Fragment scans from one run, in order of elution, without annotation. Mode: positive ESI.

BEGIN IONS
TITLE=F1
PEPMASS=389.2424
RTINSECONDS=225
97.0598 84
149.0930 69
173.0736 95
194.0591 41
240.1568 67
281.0936 98
285.1007 50
302.0503 49
311.2299 43
313.2010 100
344.2376 74
348.1884 78
353.1234 92
354.2796 57
369.1868 42
370.1871 91
372.2634 86
373.0601 64
374.1935 80
383.9627 68
387.1969 44
END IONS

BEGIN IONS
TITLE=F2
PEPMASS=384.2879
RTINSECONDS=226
117.0915 27
167.1012 15
167.2183 4
175.1385 16
191.1091 36
192.1158 15
197.0863 22
197.1306 14
233.1341 13
234.1245 3
235.1306 10
237.1614 14
240.0827 18
251.1887 18
251.8452 12
261.2332 4
267.1705 10
281.1028 16
284.9397 12
287.2024 18
291.1998 18
294.1631 11
303.1991 13
320.1869 19
322.0618 20
332.2120 7
332.2775 3
341.2377 11
360.2423 13
365.2332 30
367.2698 100
368.2756 28
376.3936 10
END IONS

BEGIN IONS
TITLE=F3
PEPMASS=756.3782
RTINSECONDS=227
103.0441 33
133.0866 29
171.1100 25
177.1078 51
179.1158 28
193.0500 67
221.1388 27
228.1188 26
237.0722 30
237.0877 28
254.1400 49
281.1011 75
306.1730 26
325.1308 100
330.0367 47
352.9344 27
389.2112 33
433.2812 26
465.2670 27
481.7967 42
513.1196 24
513.2187 26
555.2531 31
580.9576 25
614.1454 30
635.2561 27
676.1669 25
681.8237 49
696.8520 40
739.3652 40
744.9519 28
748.4196 35
753.4767 84
753.9778 72
754.4699 100
756.3834 63
END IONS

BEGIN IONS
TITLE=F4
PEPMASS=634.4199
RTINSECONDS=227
103.0358 11
118.0908 14
133.0897 14
171.1110 15
177.1132 13
183.0758 14
193.1382 13
194.0822 11
202.1321 20
228.1107 11
228.1419 12
248.1405 12
329.1846 12
373.1943 12
398.8428 9
409.0742 11
419.1767 12
421.5078 13
431.9738 14
434.2319 11
454.1668 12
467.0927 10
469.2624 12
486.2523 11
495.0338 9
497.3218 13
539.8101 15
566.9314 11
568.5861 18
599.3841 12
617.4180 22
618.4271 22
631.3240 13
632.0590 17
632.3534 16
634.4241 100
END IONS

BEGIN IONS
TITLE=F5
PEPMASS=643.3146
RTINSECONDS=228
85.0299 7
145.0491 11
145.0953 3
163.0608 18
165.0603 4
177.1119 3
183.0147 4
215.1780 4
228.1167 7
255.2191 5
259.1410 5
273.2135 4
283.2006 3
289.0957 4
297.2242 4
301.2176 7
319.1545 3
319.1859 5
319.2284 100
320.2296 28
321.2282 3
325.1129 32
326.1150 7
481.2729 7
503.7012 4
511.1782 4
555.0467 5
573.1425 4
574.6481 4
582.1378 3
583.2502 3
596.8808 4
607.0792 4
608.7833 4
640.3882 17
641.3790 7
END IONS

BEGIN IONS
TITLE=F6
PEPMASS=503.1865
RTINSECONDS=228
89.0587 98
91.0633 11
102.0700 17
117.0864 23
124.0784 31
133.0869 76
146.0927 14
167.1046 20
173.0784 13
177.1131 56
184.0611 12
199.1286 49
205.2005 13
221.1392 45
226.0884 14
235.1202 18
242.0569 14
243.1525 22
261.0265 13
291.1237 13
339.1606 15
340.0724 12
341.1935 14
351.0213 14
355.1932 12
357.1744 23
363.0602 19
363.0835 13
386.0682 15
399.1689 13
422.1674 38
423.6788 12
424.1619 13
463.2595 13
486.2208 12
503.1937 100
END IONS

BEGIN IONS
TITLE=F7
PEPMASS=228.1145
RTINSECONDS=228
114.0947 95
154.9670 65
181.1143 100
209.1164 84
212.1565 29
END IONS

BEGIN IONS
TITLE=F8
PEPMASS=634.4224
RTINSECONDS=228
86.0934 19
103.0732 23
129.0988 26
133.0895 25
159.0817 23
193.0771 15
207.0901 18
219.1581 18
221.9247 15
245.0931 15
263.1797 18
269.1182 23
270.0926 15
273.2250 25
301.2147 23
332.1878 21
336.1480 18
343.2064 17
345.0031 15
395.1529 16
412.2612 15
426.2231 15
443.1750 16
444.2646 16
501.3389 19
522.1245 21
576.8361 15
578.3016 15
617.4203 15
618.4227 33
619.4299 17
620.7386 15
630.8563 23
631.9149 31
632.3282 31
634.4315 100
END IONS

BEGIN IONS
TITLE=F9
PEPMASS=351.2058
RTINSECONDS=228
83.9294 15
143.0822 11
158.9653 14
163.1098 13
165.1032 11
175.0715 11
211.1416 13
212.0891 19
215.1534 13
217.1631 18
227.1348 14
229.1180 16
229.1712 8
230.1673 11
241.1519 14
253.1556 16
265.0098 12
269.1815 9
269.2049 16
272.1738 15
275.1700 29
287.2037 16
297.1786 16
297.2229 12
304.1988 9
315.1916 39
318.2151 18
319.3687 8
322.2124 18
333.2083 100
334.1807 8
334.2207 11
335.2865 11
345.0937 12
349.1864 10
349.2552 10
END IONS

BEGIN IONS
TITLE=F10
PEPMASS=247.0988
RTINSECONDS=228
204.1181 63
206.1370 52
212.0187 58
228.1143 100
END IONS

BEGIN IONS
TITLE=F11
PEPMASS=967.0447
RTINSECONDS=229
145.0497 14
163.0582 13
201.1224 3
228.1176 4
245.9430 2
248.9191 3
274.2304 4
277.9139 4
291.1729 2
319.2244 16
320.2278 8
325.1131 70
325.3127 4
326.1199 7
330.7288 3
425.2193 4
433.9404 3
450.8781 2
463.3041 2
483.2997 3
487.1717 9
489.1738 7
503.1897 3
523.2214 3
566.9567 4
644.3309 3
657.9720 4
677.9760 5
678.9764 4
730.6434 3
777.3875 3
789.9835 6
824.4732 3
922.0121 100
923.0063 12
924.0128 7
END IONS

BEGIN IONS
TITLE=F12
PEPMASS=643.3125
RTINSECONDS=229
91.0360 26
97.0299 28
133.0854 21
163.0582 82
195.1178 30
198.0776 16
201.1100 17
222.1650 26
228.1202 23
247.0859 22
255.2161 30
283.2071 17
301.2100 19
318.6668 26
319.2249 100
323.1821 25
325.1089 25
326.1185 20
350.9933 20
404.1067 22
419.1635 24
445.1742 19
468.2219 22
481.2779 15
482.2681 23
494.1968 16
499.0269 16
569.2982 19
570.3160 15
593.3191 20
614.3377 28
639.3852 18
640.3880 38
641.1310 23
641.2692 19
641.4119 25
END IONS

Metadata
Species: Homo sapiens
Mass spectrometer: maXis
Study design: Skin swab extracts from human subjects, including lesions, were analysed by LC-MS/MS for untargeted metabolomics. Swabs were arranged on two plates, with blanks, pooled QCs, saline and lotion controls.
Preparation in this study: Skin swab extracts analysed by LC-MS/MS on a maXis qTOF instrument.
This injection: material: skin swab extract
Dataset: skin swabs
Keywords: skin swabs, lesions
Accession: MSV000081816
